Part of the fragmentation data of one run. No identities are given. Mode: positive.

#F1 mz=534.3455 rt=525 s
111.040 18
153.122 12
218.853 11
281.288 12
282.281 100
299.299 37
307.123 14
363.174 56
365.204 17
389.181 11
409.242 13
475.293 15
531.414 10
532.454 15

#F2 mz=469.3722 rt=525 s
146.078 71
149.098 91
181.124 100
218.026 72
237.107 80
245.036 78
301.026 65
333.074 78
357.089 65
467.225 96

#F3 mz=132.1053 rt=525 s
86.096 58
116.975 22
132.103 100

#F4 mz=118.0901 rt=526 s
117.072 18
118.085 100

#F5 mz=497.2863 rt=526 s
142.170 75
168.038 53
173.057 37
245.127 18
284.810 100
284.840 63
309.138 52
310.815 41
325.814 65
370.002 52
443.247 58
444.677 24
494.298 30

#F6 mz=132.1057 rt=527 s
86.100 100
90.509 24
99.515 16
111.040 12
132.103 93

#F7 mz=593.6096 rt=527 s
189.175 12
216.013 9
253.137 12
282.291 9
309.319 21
310.307 100
311.312 38
327.343 16
328.339 12
329.354 10
350.050 11
369.308 9
369.351 18
559.435 11

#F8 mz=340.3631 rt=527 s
107.086 98
125.090 74
137.016 100
164.161 20
325.250 19
338.343 72

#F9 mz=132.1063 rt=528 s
86.099 100
99.885 3
111.022 20
115.968 7

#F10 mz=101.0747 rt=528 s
100.112 29
101.073 100

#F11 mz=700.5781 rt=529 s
184.071 31
253.264 28
264.275 100
265.288 18
282.292 33
367.166 19
367.338 17
369.355 26
371.373 29
520.502 60
522.534 17
538.515 18
682.559 32
683.558 22

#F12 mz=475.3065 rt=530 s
91.058 32
111.121 26
175.024 18
197.080 13
251.048 67
253.048 19
270.950 19
307.106 16
309.111 23
363.176 100
380.828 21
419.243 41
420.239 17
452.973 19

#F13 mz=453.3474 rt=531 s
100.114 54
101.078 35
162.904 52
187.041 100
191.071 13
226.047 42
284.811 44
300.285 23
394.147 31
413.253 27
450.338 35
450.428 24
451.218 21
451.263 56

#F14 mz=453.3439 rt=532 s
113.066 68
123.086 60
183.161 38
187.045 100
188.045 58
220.048 52
251.921 41
285.813 48
291.167 60
311.140 40
323.914 38
331.144 41
347.227 82
451.276 43

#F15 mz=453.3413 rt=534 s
87.978 18
111.117 13
168.043 25
187.039 100
283.978 29
284.814 28
333.150 4
362.010 16
365.313 29
384.226 19
416.232 24
439.765 14
451.414 17
453.340 82

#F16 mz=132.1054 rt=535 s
77.587 12
78.133 9
86.096 66
107.482 22
111.644 14
132.103 100

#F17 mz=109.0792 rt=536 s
109.078 100
109.103 52

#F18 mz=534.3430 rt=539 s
179.154 39
204.071 38
251.049 100
282.286 52
299.299 38
307.119 79
349.235 30
363.172 77
395.161 27
417.025 25
419.239 33
475.303 86
476.294 36
497.268 28

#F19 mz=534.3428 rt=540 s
167.192 21
170.078 22
251.042 27
307.132 17
363.169 100
419.233 21
420.225 16
475.303 67
476.316 33
477.284 23
499.231 15
503.096 15
531.350 19
532.474 22

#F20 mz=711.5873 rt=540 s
209.078 37
293.088 31
341.203 37
343.223 100
354.976 47
362.218 42
363.314 34
369.358 40
370.358 35
497.291 37
521.257 35
593.504 42
653.492 34
709.553 64

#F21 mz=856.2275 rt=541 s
185.079 49
227.078 49
341.014 43
356.069 45
357.067 77
359.021 100
371.106 62
372.102 62
373.094 43
374.097 53
419.004 55
446.114 49
519.266 76
853.197 50

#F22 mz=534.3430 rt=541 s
182.878 18
251.048 100
282.277 40
307.106 66
309.162 20
363.175 100
364.177 29
419.236 52
420.238 19
475.295 99
476.298 67
477.299 21
497.399 20
531.387 22

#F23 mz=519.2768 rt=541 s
162.026 34
190.903 100
215.995 30
239.091 39
268.298 32
289.148 42
289.206 31
290.821 32
291.201 35
353.213 28
357.151 30
475.298 45
516.490 26
517.258 51

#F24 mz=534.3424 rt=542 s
187.131 27
251.045 79
252.050 65
282.277 67
307.111 34
329.162 25
363.163 68
363.197 29
364.185 54
419.238 34
475.290 100
476.295 43
477.289 24
497.273 28

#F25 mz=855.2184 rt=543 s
163.032 39
309.091 25
331.185 25
356.060 25
371.093 32
403.195 28
519.251 90
519.264 100
520.263 58
526.983 38
597.413 28
715.556 29
816.662 40
852.217 39

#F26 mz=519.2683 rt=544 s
101.067 51
104.010 56
190.901 100
190.935 50
195.103 68
291.828 38
352.257 51
435.273 41
461.392 42
479.011 18
502.502 15
517.212 51

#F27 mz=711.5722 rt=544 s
101.071 12
325.202 31
326.214 12
327.224 13
341.208 16
343.226 20
344.225 23
369.343 18
411.268 12
519.257 12
587.287 14
643.612 12
709.548 43
711.579 100

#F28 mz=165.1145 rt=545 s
83.062 62
125.083 57
165.111 100

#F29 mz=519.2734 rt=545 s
109.102 100
153.056 71
195.132 80
207.061 59
215.106 63
283.986 64
329.112 66
337.106 55
355.271 95
363.276 56
364.166 85
459.327 65
516.433 52
517.304 53

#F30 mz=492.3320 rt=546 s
159.123 27
237.114 22
251.047 73
307.104 26
327.171 23
337.158 15
363.175 77
379.133 16
391.242 15
419.231 39
475.292 100
476.301 26
478.327 15
492.330 17

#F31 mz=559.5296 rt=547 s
88.113 18
90.975 17
237.981 10
262.240 16
281.251 22
389.192 15
390.944 10
396.831 15
443.735 10
476.288 10
503.375 23
552.815 8
557.520 8
559.522 100

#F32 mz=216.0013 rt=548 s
174.065 13
174.098 100

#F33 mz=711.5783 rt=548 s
126.067 16
238.148 11
273.903 9
325.214 18
337.807 11
341.209 33
343.222 19
344.263 18
497.787 10
519.297 10
521.271 12
672.905 12
709.535 33
711.572 100

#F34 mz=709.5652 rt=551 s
200.143 54
206.875 46
233.233 53
305.247 60
341.201 47
341.215 60
343.234 100
370.383 44
387.210 51
393.280 51
525.244 42
654.447 50
706.568 49
707.439 46

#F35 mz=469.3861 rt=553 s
111.055 30
152.010 36
233.967 33
237.981 27
245.185 26
276.057 23
295.896 35
296.886 28
321.231 22
340.969 28
467.268 28
467.311 32
467.521 35
469.384 100

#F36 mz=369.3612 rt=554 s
93.071 84
109.105 100
121.105 52
147.116 52
165.164 66
175.147 87
219.214 55
233.225 40
241.990 81
245.083 99
310.164 77
314.219 97
367.175 42
367.206 76

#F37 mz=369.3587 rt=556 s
123.038 80
135.077 77
147.119 90
149.135 94
173.988 75
176.065 75
179.186 67
181.060 85
201.162 67
237.986 100
245.232 63
268.163 64
355.063 61
367.340 70

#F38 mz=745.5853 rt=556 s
275.953 33
323.152 29
329.211 25
369.370 24
375.210 53
377.233 100
378.240 29
516.444 25
517.337 33
519.246 55
546.510 24
617.434 26
742.524 30
743.565 70

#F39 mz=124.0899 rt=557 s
123.090 12
123.971 2
124.088 100

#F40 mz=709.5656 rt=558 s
123.039 50
245.230 60
252.894 55
341.207 100
342.202 85
380.198 43
380.398 47
423.921 51
497.273 53
502.059 55
705.590 55
707.398 60
707.439 53
707.474 45

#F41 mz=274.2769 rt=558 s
171.968 100
187.099 71
216.076 40
231.072 62
256.272 39

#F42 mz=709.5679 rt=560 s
203.172 32
234.222 32
270.322 29
341.211 100
341.251 31
342.212 36
343.219 44
407.245 52
477.252 29
487.061 29
496.270 36
518.997 30
706.581 34
707.595 37

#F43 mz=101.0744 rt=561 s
101.046 11
101.072 100

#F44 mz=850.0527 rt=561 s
173.127 12
184.079 24
191.150 19
220.054 12
225.927 12
268.927 12
336.200 13
379.159 13
675.994 16
676.999 14
807.999 100
808.997 21
810.094 13
850.052 45

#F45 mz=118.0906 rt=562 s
118.084 100

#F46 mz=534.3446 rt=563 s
178.902 6
251.044 20
253.047 5
307.116 29
308.113 8
363.172 39
364.175 7
371.103 8
419.232 27
420.238 18
475.297 100
476.297 21
477.295 8
497.286 7

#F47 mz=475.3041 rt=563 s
99.041 7
154.999 11
161.140 11
233.028 10
251.048 47
307.115 43
308.112 23
308.145 10
363.174 100
364.171 33
419.234 44
420.240 10
420.363 9
421.231 13

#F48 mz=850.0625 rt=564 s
236.968 23
285.806 13
299.912 15
299.949 15
309.169 12
356.055 12
361.009 10
439.126 10
543.966 14
561.406 13
808.004 100
847.673 14
848.365 11
848.554 13

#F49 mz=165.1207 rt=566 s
124.092 84
148.089 100

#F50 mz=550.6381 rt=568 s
95.088 60
97.080 43
249.219 35
252.892 41
254.825 49
294.142 49
296.342 42
298.347 100
305.133 48
358.095 38
358.811 35
363.048 40
377.276 37
421.163 35

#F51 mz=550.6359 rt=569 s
161.079 6
168.038 3
187.903 4
208.905 5
281.298 3
298.335 10
299.354 4
305.073 3
325.165 4
425.199 4
459.241 4
507.211 4
548.467 5
550.633 100

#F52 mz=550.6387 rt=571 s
111.084 3
161.111 4
173.990 3
215.998 5
251.932 4
253.144 2
298.343 6
299.351 3
309.156 5
319.893 4
363.181 3
381.735 3
516.265 3
550.632 100

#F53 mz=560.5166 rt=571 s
101.070 100
192.083 16
195.112 32
198.854 62
225.057 93
321.118 65
346.950 44
371.264 38
412.128 42
447.090 60
557.294 30
557.493 88
558.540 86

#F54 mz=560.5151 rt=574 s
212.919 83
283.096 100
287.812 69
385.849 84
387.009 55
389.117 56
390.955 58
454.824 19
482.368 36
503.392 79
503.508 19

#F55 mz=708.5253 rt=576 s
327.080 27
383.137 25
439.205 73
440.203 14
495.263 91
496.268 33
551.327 52
552.338 20
607.390 76
608.397 22
609.392 12
663.452 100
664.463 41
665.472 13

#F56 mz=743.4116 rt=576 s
80.949 26
83.064 12
235.947 17
355.268 17
360.360 14
407.264 14
419.956 12
685.439 100
685.544 15
686.444 58
741.342 12
741.547 16
741.587 18
741.669 16

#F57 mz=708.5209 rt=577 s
383.137 22
439.203 35
440.200 11
440.229 6
495.267 85
496.276 12
551.328 70
552.332 22
607.389 37
608.390 17
663.458 60
664.448 26
665.465 7
708.512 100

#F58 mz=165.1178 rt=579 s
120.081 100
123.068 47
125.087 45

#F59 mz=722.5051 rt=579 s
211.093 30
242.914 31
367.355 29
369.358 59
383.143 32
439.203 39
458.686 36
495.277 29
555.249 30
566.343 31
604.469 35
612.425 31
663.445 99
685.435 100

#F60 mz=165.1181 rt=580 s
107.085 72
120.084 65
124.089 53
137.077 49
141.066 85
148.091 54
165.115 100

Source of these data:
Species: Homo sapiens
Acquired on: maXis
Study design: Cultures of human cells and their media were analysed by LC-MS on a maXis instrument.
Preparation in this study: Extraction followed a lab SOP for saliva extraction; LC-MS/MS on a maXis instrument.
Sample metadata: material: cell culture; method: maXis
Dataset: Human cell cultures
